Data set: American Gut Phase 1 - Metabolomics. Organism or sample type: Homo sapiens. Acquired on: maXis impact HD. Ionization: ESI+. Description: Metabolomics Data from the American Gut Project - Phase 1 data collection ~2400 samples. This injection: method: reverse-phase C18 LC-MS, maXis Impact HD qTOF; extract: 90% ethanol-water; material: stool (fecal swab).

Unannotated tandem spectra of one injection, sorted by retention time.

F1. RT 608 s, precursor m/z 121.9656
82.0660:1 121.9657:100

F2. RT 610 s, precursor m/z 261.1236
91.9783:100 125.0269:67 158.0793:79 202.0961:64 213.0812:88 246.1560:67

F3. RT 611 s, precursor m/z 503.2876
113.0664:59 135.0046:43 147.0139:54 168.0392:100 273.9658:43 313.1873:43 332.9702:46 396.9855:84 437.2112:63 501.3625:55

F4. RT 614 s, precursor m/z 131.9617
86.0946:7 103.9449:4 121.9645:100 131.9619:14

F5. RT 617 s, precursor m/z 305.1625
91.0506:48 147.0136:87 151.0137:41 168.0391:56 170.0305:94 182.9888:53 190.0206:59 190.1207:39 212.2363:64 303.1400:100

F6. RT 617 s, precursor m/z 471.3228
168.0401:10 187.0408:9 216.1852:7 233.0276:7 320.8659:7 413.8223:7 428.2702:6 468.5416:8 469.4252:10 471.3279:100

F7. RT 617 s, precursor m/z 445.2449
119.0923:17 295.1832:9 313.0198:9 327.2359:9 330.2091:11 341.1899:25 399.2424:22 443.2995:60 443.3350:47 445.2398:100

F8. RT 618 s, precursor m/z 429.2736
80.9513:9 111.1163:11 133.0488:11 151.0037:8 156.0144:9 191.0155:9 219.1467:10 226.9487:26 426.9992:12 427.3015:100

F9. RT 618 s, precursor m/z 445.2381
226.9473:8 312.0882:6 363.0015:7 395.0076:7 397.2593:6 442.3974:6 443.3060:28 443.3371:53 443.4418:5 445.2388:100

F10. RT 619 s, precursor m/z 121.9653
103.9555:1 121.9650:100

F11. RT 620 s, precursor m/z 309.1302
89.0588:7 162.0895:7 163.9937:7 172.9765:8 209.0881:7 229.0121:8 244.9978:8 266.2894:7 286.0387:11 309.1310:100

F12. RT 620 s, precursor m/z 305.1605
91.0523:44 168.0351:100 169.0296:68 170.0323:46 191.0273:38 193.0483:45 258.0154:62 263.1248:31 303.1412:58 303.1801:33

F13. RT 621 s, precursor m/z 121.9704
108.9473:100

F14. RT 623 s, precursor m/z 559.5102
119.0795:48 124.0873:85 156.0076:49 189.0105:66 226.9482:100 247.9817:62 378.6644:48 475.0011:52 554.1855:57 557.3757:60

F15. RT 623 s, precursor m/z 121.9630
76.9131:4 83.0601:3 121.9653:100

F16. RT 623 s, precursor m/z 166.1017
84.0465:11 98.0530:6 108.0427:5 118.9174:7 124.0865:100 125.0730:12 126.0523:5 148.0859:11 149.0872:8 151.0105:7

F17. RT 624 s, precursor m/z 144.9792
121.9651:100 122.9705:1 123.9640:2 131.9605:10 144.9810:35

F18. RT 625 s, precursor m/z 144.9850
121.9654:100 122.9695:2 123.9645:2 131.9610:11

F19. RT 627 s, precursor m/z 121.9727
103.9544:100

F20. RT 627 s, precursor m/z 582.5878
81.0313:10 106.1177:14 201.0467:14 214.1542:11 282.2774:100 283.2822:45 299.3099:15 537.5440:32 538.5610:16 580.0293:14

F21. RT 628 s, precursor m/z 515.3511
101.0703:6 106.9528:6 187.1481:5 228.2338:5 376.9328:8 380.9692:6 450.9799:5 513.3015:5 513.3347:9 515.3525:100

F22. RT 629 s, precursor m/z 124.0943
83.0585:100 108.0773:24

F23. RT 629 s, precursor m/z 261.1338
90.9741:100 91.9737:41 217.1037:77 218.1074:54

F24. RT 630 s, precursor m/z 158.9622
90.9755:100 158.9653:6
